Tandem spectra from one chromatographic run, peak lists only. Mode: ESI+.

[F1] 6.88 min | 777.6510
184.0723  999 / 185.0745  45 / 361.2733  178 / 362.2785  199 / 387.2874  259 / 388.2912  332 / 389.2999  48 / 390.2769  146 / 390.3075  45 / 391.2758  118 / 414.3080  34 / 416.2895  184 / 417.2954  141 / 591.5681  30 / 592.5226  52 / 592.5721  315 / 636.5399  467 / 719.5734  62 / 759.5553  35

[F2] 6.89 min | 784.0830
146.9809  53 / 184.0726  999 / 185.0778  31 / 578.5361  145 / 579.5322  46 / 600.4963  204 / 600.5199  81 / 601.4973  34 / 601.5210  96 / 724.5030  341 / 725.4821  44 / 725.5043  66 / 741.4533  52 / 757.5433  45 / 760.5654  88 / 760.6181  30 / 766.6559  76 / 781.6455  31 / 782.0480  31 / 784.0782  43

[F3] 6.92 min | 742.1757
184.0728  135 / 250.2440  72 / 264.2684  161 / 265.2796  40 / 269.2299  38 / 287.2322  58 / 313.2811  81 / 341.3104  35 / 341.3172  46 / 421.2655  129 / 560.5258  99 / 561.5477  206 / 562.5279  41 / 562.5654  172 / 580.5682  69 / 601.5174  999 / 603.5272  183 / 627.5366  891 / 683.4860  70 / 699.4849  81 / 707.5123  61 / 707.5432  91 / 724.6369  41 / 725.4977  180 / 725.5249  31

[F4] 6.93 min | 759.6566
184.0731  999 / 561.5421  54 / 579.5533  65 / 741.6069  221

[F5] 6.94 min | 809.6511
184.0732  239 / 626.5181  37 / 749.5020  8 / 750.5128  57 / 791.6349  14 / 809.6447  999

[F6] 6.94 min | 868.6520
184.0733  93 / 683.5978  305 / 810.6010  999

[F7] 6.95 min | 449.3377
59.0636  474 / 368.3465  35 / 449.3355  999

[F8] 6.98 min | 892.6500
184.0727  80 / 631.6369  44 / 632.6312  479 / 650.6411  691 / 659.6077  106 / 707.5912  312 / 707.6284  34 / 709.5513  35 / 761.6016  55 / 774.5875  77 / 774.6109  62 / 789.4774  37 / 792.6714  55 / 792.6955  46 / 794.6829  166 / 810.5722  25 / 812.6904  636 / 832.5245  49 / 834.6012  411 / 892.6410  999

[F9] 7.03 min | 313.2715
57.0725  23 / 71.0879  23 / 91.0559  201 / 95.0878  26 / 109.1006  15 / 149.0243  284 / 205.0864  80 / 212.0890  14 / 239.0687  10 / 239.2343  18 / 257.2406  16 / 313.2760  999

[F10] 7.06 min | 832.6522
184.0736  141 / 649.5193  33 / 773.5123  38 / 774.6023  999

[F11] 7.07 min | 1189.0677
289.1510  62 / 588.3124  40 / 637.4798  39 / 831.0554  33 / 937.1052  40 / 993.6604  51 / 1050.1840  49 / 1087.3429  72 / 1087.6765  58 / 1120.3650  202 / 1120.6986  247 / 1123.7275  53 / 1139.3727  36 / 1139.7102  63 / 1173.2603  37 / 1173.7744  45 / 1177.7246  99 / 1178.0471  93 / 1183.3907  507 / 1183.7244  999 / 1184.0414  43 / 1184.0724  32

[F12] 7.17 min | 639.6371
88.1131  164 / 264.2722  83 / 282.2870  21 / 283.2673  28 / 284.2761  17 / 311.2940  58 / 312.3028  70 / 339.2833  14 / 534.5156  182 / 534.5610  12 / 552.5219  12 / 552.5308  24 / 579.3696  9 / 621.5724  25 / 621.6066  47 / 622.4409  13 / 639.6320  999

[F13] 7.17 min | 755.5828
252.2687  59 / 253.2729  35 / 264.2687  387 / 265.2718  282 / 328.3220  30 / 563.5604  115 / 574.5546  189 / 575.5600  999 / 577.5721  179 / 592.5623  66 / 593.5680  359 / 613.5606  30 / 614.5572  420

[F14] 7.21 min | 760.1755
184.0735  999 / 185.0773  50

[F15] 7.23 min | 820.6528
184.0732  134 / 679.5668  59 / 762.6003  999 / 820.6421  338

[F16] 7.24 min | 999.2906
281.0482  34 / 297.0786  9 / 325.9839  19 / 342.0142  22 / 355.0671  113 / 356.0662  70 / 371.0892  40 / 371.1086  58 / 372.1012  109 / 429.0814  25 / 429.0974  14 / 430.1012  53 / 445.1052  11 / 445.1255  58 / 446.1361  22 / 503.1100  29 / 503.1263  12 / 504.0939  6 / 729.5394  7 / 729.5756  28 / 762.6096  28 / 964.2286  106 / 964.2703  135 / 999.2897  999

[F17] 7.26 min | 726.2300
135.1154  76 / 233.1884  33 / 339.2876  999 / 339.3141  40 / 363.2851  83 / 363.3026  124 / 388.2468  86 / 388.2649  356 / 390.2618  86 / 390.2761  221 / 579.5420  209 / 583.5430  577 / 585.5131  499 / 683.4798  340 / 683.5148  113

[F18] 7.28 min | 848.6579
184.0724  92 / 789.6191  126 / 790.6230  999 / 848.6688  383

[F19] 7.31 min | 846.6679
184.0737  107 / 788.6172  999 / 846.6667  253

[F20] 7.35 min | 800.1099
184.0724  179 / 262.2525  154 / 263.2549  68 / 589.5726  71 / 600.5810  36 / 601.5768  308 / 602.5721  79 / 618.5878  39 / 619.5902  351 / 620.5981  213 / 627.5360  34 / 628.5380  33 / 638.6112  144 / 656.5765  43 / 658.5803  200 / 659.5736  99 / 751.5253  62 / 752.5354  36 / 764.6300  33 / 781.6400  999 / 782.6420  544 / 783.6560  32 / 788.6193  443 / 789.6257  422 / 800.1104  127

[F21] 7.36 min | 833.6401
184.0722  230 / 467.3547  40 / 605.5509  848 / 606.5549  52 / 647.5906  66 / 648.6014  999 / 650.5860  637 / 746.5720  587 / 774.5786  970 / 775.6030  152 / 789.5999  53

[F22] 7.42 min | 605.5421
265.2524  9 / 279.1149  6 / 326.3798  113 / 327.3805  159 / 335.1763  5 / 605.5511  999

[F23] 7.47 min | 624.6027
59.0629  100 / 250.2522  26 / 252.2668  37 / 264.2702  113 / 282.2814  19 / 353.2680  38 / 519.4376  37 / 530.5388  21 / 548.5400  60 / 575.4368  12 / 576.5742  23 / 588.5668  120 / 588.5964  52 / 606.5816  395 / 624.6062  999

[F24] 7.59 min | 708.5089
439.2014  38 / 495.2648  200 / 551.3281  233 / 607.3912  375 / 663.4551  707 / 708.5121  999

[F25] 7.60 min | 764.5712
102.1284  299 / 184.0733  37 / 439.2023  20 / 495.2670  110 / 551.3290  140 / 607.3915  228 / 663.4540  591 / 764.5748  999

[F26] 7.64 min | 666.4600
384.1405  10 / 385.1436  14 / 386.1500  9 / 440.2072  27 / 441.2090  45 / 442.2104  32 / 496.2695  52 / 497.2715  162 / 498.2709  129 / 552.3326  20 / 553.3350  112 / 554.3380  189 / 609.3974  93 / 610.4000  302 / 648.6380  21 / 666.4654  999

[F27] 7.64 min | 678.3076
563.5278  419 / 563.5446  753 / 580.5317  340 / 661.4191  181 / 661.4457  712 / 663.4552  999

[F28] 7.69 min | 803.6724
184.0727  53 / 264.2684  52 / 265.2718  66 / 266.2754  32 / 603.5897  82 / 604.5944  85 / 605.5981  201 / 621.6005  90 / 622.6040  97 / 623.6046  247 / 641.6212  37 / 783.6545  39 / 784.6584  31 / 785.6601  999

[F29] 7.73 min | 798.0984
184.0751  98 / 262.2541  143 / 263.2571  208 / 391.2892  38 / 599.6022  137 / 599.6274  36 / 601.6228  34 / 616.5955  73 / 617.6013  315 / 617.6389  62 / 618.6152  87 / 635.6120  87 / 657.5745  655 / 657.6342  31 / 779.6533  999 / 780.6329  64 / 780.6661  103 / 780.6881  75 / 798.1013  131

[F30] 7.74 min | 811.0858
184.0712  164 / 252.2674  46 / 264.2686  262 / 265.2737  275 / 266.2731  76 / 282.2775  35 / 602.5925  128 / 617.6040  35 / 618.5906  46 / 618.6136  75 / 620.6002  72 / 626.5854  71 / 627.5618  73 / 627.5875  255 / 628.6049  160 / 629.6013  116 / 629.6176  37 / 630.6115  999 / 631.6217  139 / 632.6312  146 / 647.6361  45 / 648.6258  618 / 649.6423  62 / 750.5751  42 / 751.5546  102 / 751.5858  321 / 752.5714  67 / 752.6040  32 / 782.6499  46 / 808.0583  58

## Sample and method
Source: Mus musculus
Study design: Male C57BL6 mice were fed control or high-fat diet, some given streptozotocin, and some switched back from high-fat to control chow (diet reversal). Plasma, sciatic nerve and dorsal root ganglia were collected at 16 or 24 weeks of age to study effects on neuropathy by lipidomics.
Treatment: control diet
Material: dorsal root ganglia
Strain: C57BL/6
Time: 24 weeks of age
Dataset: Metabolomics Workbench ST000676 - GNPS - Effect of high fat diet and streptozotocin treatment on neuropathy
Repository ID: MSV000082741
